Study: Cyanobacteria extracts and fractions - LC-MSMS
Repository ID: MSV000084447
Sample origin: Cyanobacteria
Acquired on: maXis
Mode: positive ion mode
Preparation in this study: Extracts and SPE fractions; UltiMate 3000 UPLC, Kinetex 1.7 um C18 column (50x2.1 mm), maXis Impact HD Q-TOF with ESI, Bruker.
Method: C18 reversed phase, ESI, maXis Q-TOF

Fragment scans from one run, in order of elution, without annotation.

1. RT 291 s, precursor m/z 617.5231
m/z,Intensity
558.016,152
540.004,539
477.983,193
475.989,97
457.978,37
455.981,147
415.966,67
413.971,67
393.965,104
351.950,49
331.944,69
321.249,208
320.244,999
319.231,76
318.228,322
289.931,45

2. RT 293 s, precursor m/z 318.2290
m/z,Intensity
318.228,999
253.180,58
241.141,55
217.102,73
196.927,64
182.086,81
173.111,76
173.072,81
169.077,67
159.091,103
158.087,62
157.081,99
156.069,68
147.053,92
145.077,86
143.061,84
134.077,55
133.075,136
132.065,72
119.057,113
105.038,94
91.022,68

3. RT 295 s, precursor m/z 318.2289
m/z,Intensity
318.229,999
316.211,32
287.148,27
199.130,31
199.092,32
197.113,36
188.898,32
183.091,28
177.072,27
175.126,34
173.110,32
157.076,36
149.104,30
149.071,32
145.075,71
144.069,30
143.057,46
133.074,30
120.059,27
107.053,42
105.036,29
93.037,35

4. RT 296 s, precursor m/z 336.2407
m/z,Intensity
336.237,33
318.236,32
234.127,106
221.117,101
220.112,999
164.081,34

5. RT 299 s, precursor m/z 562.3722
m/z,Intensity
562.372,999
178.086,98
132.075,250
105.079,26
104.076,669

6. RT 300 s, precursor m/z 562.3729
m/z,Intensity
562.373,999
559.130,34
318.231,29
234.116,19
220.113,20
178.084,80
132.074,229
105.079,49
104.075,562
86.062,23

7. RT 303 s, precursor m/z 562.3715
m/z,Intensity
562.372,999
133.078,13
132.074,153
105.080,27
104.076,435

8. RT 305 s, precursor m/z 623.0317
m/z,Intensity
623.032,999
558.014,247
541.007,108
540.004,816
478.985,39
477.985,287
475.990,146
457.980,38
455.982,125
415.967,94
413.971,112
393.963,160
351.951,72
331.943,82
289.930,46

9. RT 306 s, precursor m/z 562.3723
m/z,Intensity
562.372,999
133.078,32
132.074,258
105.080,46
104.076,825
86.063,25

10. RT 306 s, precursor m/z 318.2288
m/z,Intensity
318.228,999
215.129,39
207.017,36
183.094,36
178.909,33
177.068,47
171.100,48
161.070,112
159.094,35
157.077,52
156.072,34
147.091,42
147.056,64
134.077,43
133.076,54
123.051,49
119.057,52
117.043,35
107.056,61
105.036,50
95.054,52
79.021,49

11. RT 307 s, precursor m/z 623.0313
m/z,Intensity
623.032,999
558.016,269
541.008,86
540.004,825
477.986,301
475.989,173
457.979,45
455.982,173
415.966,111
413.973,98
395.960,47
393.963,170
373.955,38
351.950,61
331.943,73
289.931,66

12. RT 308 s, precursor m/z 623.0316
m/z,Intensity
623.032,999
558.016,298
541.006,104
540.004,867
478.983,47
477.985,334
475.988,192
457.980,49
455.983,154
415.964,115
413.971,120
393.963,181
353.947,43
351.950,83
331.943,97
290.914,49
289.931,66
287.933,38

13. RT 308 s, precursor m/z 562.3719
m/z,Intensity
562.372,999
560.129,41
559.126,34
132.075,157
105.080,48
104.076,555

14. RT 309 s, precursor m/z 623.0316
m/z,Intensity
623.032,999
558.015,247
541.006,79
540.003,856
478.986,40
477.985,321
475.989,181
457.979,53
455.982,166
415.965,111
413.968,110
393.963,178
353.946,39
351.951,82
333.940,35
331.942,95
329.948,35
318.228,39
289.930,51
269.923,36

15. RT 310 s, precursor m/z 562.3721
m/z,Intensity
562.373,999
560.130,49
559.136,33
370.219,27
318.228,70
132.075,211
104.076,574
86.061,19

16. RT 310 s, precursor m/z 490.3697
m/z,Intensity
490.370,999
178.085,80
132.075,190
105.079,32
104.076,478

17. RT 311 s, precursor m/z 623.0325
m/z,Intensity
623.032,999
558.016,278
541.007,92
540.004,809
477.986,303
475.990,170
457.976,49
455.982,135
415.967,97
413.970,94
395.958,40
393.963,170
353.946,38
351.950,53
331.943,73
289.930,50

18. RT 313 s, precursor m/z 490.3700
m/z,Intensity
490.370,999
252.128,25
178.085,117
132.074,291
105.079,46
104.076,788

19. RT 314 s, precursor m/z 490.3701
m/z,Intensity
490.370,999
178.085,103
132.075,266
105.079,45
104.076,708
72.992,21

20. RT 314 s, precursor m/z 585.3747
m/z,Intensity
585.374,999
558.021,15
552.338,14
542.348,52
541.344,143
539.372,11
526.319,18
523.347,10
483.327,12
482.367,17
480.317,12
439.343,19
438.342,20
437.336,16
435.312,14
424.323,18
330.095,11
279.083,68
195.035,14
191.060,32
178.065,12
164.045,10

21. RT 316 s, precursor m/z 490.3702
m/z,Intensity
490.370,999
178.085,101
132.074,273
105.078,53
104.076,732

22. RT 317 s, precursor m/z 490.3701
m/z,Intensity
490.370,999
132.075,149
105.079,30
104.076,449

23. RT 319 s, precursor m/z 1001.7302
m/z,Intensity
1001.731,89
514.358,48
513.356,227
512.353,734
504.386,70
490.371,54
455.283,37
454.282,251
453.277,999
409.250,37

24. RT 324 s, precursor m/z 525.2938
m/z,Intensity
525.293,513
466.274,133
465.267,300
410.262,148
375.220,179
357.207,154
321.215,131
320.210,331
302.199,318
269.103,120
260.187,128
227.090,141
226.104,311
216.047,328
212.145,483
209.145,134
209.078,248
194.133,186
179.048,223
142.133,505
137.034,129
91.021,999

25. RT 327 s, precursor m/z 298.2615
m/z,Intensity
245.212,112
161.108,193
155.082,181
147.091,273
137.104,126
135.089,200
133.074,371
123.088,267
121.072,238
119.056,286
109.071,819
107.056,187
105.038,190
97.069,267
97.034,145
95.053,999
93.038,337
91.021,173
83.051,277
81.034,414
69.033,173
67.017,164

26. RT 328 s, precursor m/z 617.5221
m/z,Intensity
558.013,152
540.004,483
477.984,175
475.990,84
455.984,83
415.966,76
413.971,55
393.963,81
353.946,32
351.949,34
331.941,45
321.250,196
320.245,999

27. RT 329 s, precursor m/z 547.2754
m/z,Intensity
547.276,999
516.770,10
493.995,17
439.220,17
407.122,14
406.120,110
339.094,11
266.127,12
197.032,11

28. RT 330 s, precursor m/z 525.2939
m/z,Intensity
525.293,341
466.271,84
465.274,88
375.215,185
357.206,75
320.209,174
302.197,297
269.103,75
260.181,74
226.103,178
216.046,92
212.145,477
209.077,120
198.035,151
197.146,92
194.131,100
179.047,77
166.134,103
142.131,298
137.033,141
92.024,168
91.021,999

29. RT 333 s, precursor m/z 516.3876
m/z,Intensity
516.389,999
448.495,56
427.270,56
364.652,55
323.025,53
238.088,271
132.076,163
104.075,202
95.017,72

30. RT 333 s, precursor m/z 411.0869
m/z,Intensity
411.086,999
370.875,21
331.201,33
225.018,21
206.911,24
119.055,38

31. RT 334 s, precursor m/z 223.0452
m/z,Intensity
214.970,77
212.989,49
209.989,143
208.992,999
207.013,559
192.980,71
191.981,88
190.979,822
180.956,62
178.980,48
176.963,46
169.009,71
160.981,53
119.057,58
118.969,45
84.925,101
78.001,46

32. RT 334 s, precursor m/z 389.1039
m/z,Intensity
301.050,52
300.050,70
299.049,350
284.996,42
283.018,64
282.039,33
281.038,150
227.020,82
226.026,186
225.025,999
224.046,75
223.045,423
208.992,36
208.013,45
207.013,267
167.032,109
149.019,125

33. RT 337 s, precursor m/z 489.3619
m/z,Intensity
489.358,108
302.233,63
211.094,135
210.091,999
132.075,100
104.076,229

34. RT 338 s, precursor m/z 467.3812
m/z,Intensity
280.250,208
263.224,124
245.211,55
221.211,44
188.105,68
179.157,38
171.099,150
170.095,999
153.066,121
152.082,237
147.091,89
142.098,107
135.091,50
135.053,87
133.075,43
128.075,41
125.069,129
124.085,47
109.069,31
107.054,74
97.069,39
95.053,50

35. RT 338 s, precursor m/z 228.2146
m/z,Intensity
228.215,999
191.158,45
151.014,52
130.094,80
124.057,59
116.076,51
102.060,66
88.039,103
84.926,78
82.031,66

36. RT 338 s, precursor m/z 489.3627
m/z,Intensity
489.362,90
302.233,73
211.094,125
210.091,999
132.073,41
104.076,72

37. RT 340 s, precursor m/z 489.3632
m/z,Intensity
489.364,76
302.233,31
211.094,93
210.091,999
132.075,42
104.076,159

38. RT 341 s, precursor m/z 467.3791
m/z,Intensity
305.197,32
281.255,49
280.251,35
264.226,47
263.223,102
262.904,33
245.213,91
194.918,33
189.093,40
188.104,51
171.097,138
170.094,999
154.098,40
153.066,112
152.082,114
142.099,118
135.053,72
125.068,148
124.084,32
121.071,33
107.054,68
97.067,70

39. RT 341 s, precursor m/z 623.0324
m/z,Intensity
623.032,999
558.016,310
541.006,91
540.004,937
478.982,38
477.985,361
475.988,176
457.978,54
455.982,178
415.965,131
413.969,127
393.964,219
373.955,56
353.946,42
351.950,81
331.942,99
309.939,39
289.929,73
287.935,41
269.922,44
125.963,38

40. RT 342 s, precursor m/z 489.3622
m/z,Intensity
489.367,111
302.234,117
211.093,140
210.090,999
132.074,78
104.075,218

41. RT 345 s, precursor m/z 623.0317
m/z,Intensity
623.032,999
558.015,274
541.006,100
540.004,850
478.981,39
477.985,308
475.988,192
457.978,58
455.981,151
415.966,114
413.970,112
393.963,162
373.956,38
353.945,42
351.949,61
331.943,98
291.926,44
290.914,36
289.930,49

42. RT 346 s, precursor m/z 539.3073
m/z,Intensity
539.308,411
480.292,181
479.285,390
465.266,181
424.278,165
389.236,354
334.228,261
329.213,126
316.214,234
226.163,155
226.105,437
216.047,216
212.145,289
209.076,433
208.150,132
194.131,140
179.047,158
156.153,130
142.133,237
136.049,139
92.024,238
91.021,999

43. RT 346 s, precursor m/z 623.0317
m/z,Intensity
623.032,999
558.015,242
541.008,107
540.004,787
477.984,325
475.990,179
457.979,46
455.983,181
415.965,105
413.969,110
395.959,41
393.964,170
351.950,66
331.943,105
289.929,54
269.924,42

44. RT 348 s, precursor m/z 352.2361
m/z,Intensity
210.090,299
195.097,100
194.094,999
192.077,43
180.076,52
165.087,103
150.064,175
136.045,66
122.029,41
108.010,87
95.001,55
93.993,166
80.983,365

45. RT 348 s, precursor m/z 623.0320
m/z,Intensity
623.032,999
558.016,255
541.007,87
540.004,787
478.983,38
477.985,288
475.990,147
457.979,50
455.983,158
415.966,101
413.970,87
393.963,156
351.950,40
331.943,82
289.929,48

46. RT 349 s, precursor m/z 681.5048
m/z,Intensity
353.239,31
352.235,132
350.220,79
307.232,33
306.229,97
222.128,45
211.091,47
210.092,260
195.099,147
194.094,999
193.122,45
193.088,50
192.080,57
180.079,97
166.092,43
165.089,518
164.081,56
150.063,172
136.048,69
93.992,64
80.984,144

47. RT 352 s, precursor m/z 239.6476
m/z,Intensity
228.060,37
218.117,999
204.100,703
203.093,169
196.082,173
190.081,67
189.076,146
182.070,48
181.065,86
174.060,40
171.081,57
165.082,258
157.066,67
151.063,232
144.089,36
143.048,140
137.046,89
123.030,37
122.068,38
119.042,38
102.060,51
88.042,77

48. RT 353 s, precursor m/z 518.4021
m/z,Intensity
518.402,999
178.084,65
132.074,160
105.079,45
104.076,455

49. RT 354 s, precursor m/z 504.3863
m/z,Intensity
504.387,999
439.803,13
341.259,16
316.890,17
314.262,28
313.262,69
282.229,41
225.111,19
224.108,275
216.053,14
208.186,14
198.202,23
85.067,11

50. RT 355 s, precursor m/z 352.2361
m/z,Intensity
210.093,32
195.098,95
194.094,999
165.090,145
150.064,223
136.046,65
122.028,59
108.012,73
93.994,139
80.983,280

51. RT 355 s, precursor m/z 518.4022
m/z,Intensity
518.402,999
431.123,26
299.052,27
281.037,25
194.092,34
188.899,23
179.087,40
178.084,60
132.075,212
104.076,567

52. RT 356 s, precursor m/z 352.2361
m/z,Intensity
210.090,54
195.098,41
194.094,999
192.077,51
180.076,40
165.089,98
150.064,222
136.047,95
122.029,106
108.010,41
95.000,31
93.992,142
80.984,363

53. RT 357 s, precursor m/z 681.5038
m/z,Intensity
353.241,37
352.238,67
336.226,37
306.228,71
210.091,155
195.096,80
194.094,999
193.088,54
192.077,94
180.078,147
171.128,33
166.094,49
165.089,541
150.063,120
123.035,30
122.029,36
93.993,33
80.984,156

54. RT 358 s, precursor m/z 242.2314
m/z,Intensity
242.231,999
218.118,20
200.179,18
172.146,49
159.945,18
135.095,19
134.934,18
130.095,50
116.076,43
115.950,27
111.050,25
102.060,119
95.052,24
88.041,156
84.923,23

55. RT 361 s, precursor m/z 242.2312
m/z,Intensity
242.231,999
224.218,10
204.097,11
200.179,11
186.160,10
158.128,22
153.105,10
116.078,33
102.059,109
88.043,78
85.031,15
81.034,11
74.026,26

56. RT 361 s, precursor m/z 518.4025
m/z,Intensity
518.402,999
515.314,14
132.075,135
105.079,28
104.076,333

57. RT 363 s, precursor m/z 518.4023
m/z,Intensity
518.402,999
132.074,171
105.079,33
104.076,539
86.062,18

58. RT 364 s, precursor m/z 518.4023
m/z,Intensity
518.402,999
132.074,150
105.079,28
104.076,569
86.064,17

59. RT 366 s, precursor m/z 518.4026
m/z,Intensity
518.402,999
302.240,24
299.053,18
238.124,28
236.110,27
132.075,162
105.078,31
104.076,567

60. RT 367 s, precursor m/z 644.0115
m/z,Intensity
642.438,999
641.450,39
382.219,75
368.203,39
366.215,50
365.211,225
364.208,867
354.218,121
337.212,158
336.210,494
334.224,31
319.204,76
318.199,114
304.897,33
226.942,43
194.096,42
153.106,30
135.054,34
133.077,82
132.075,216
104.076,504
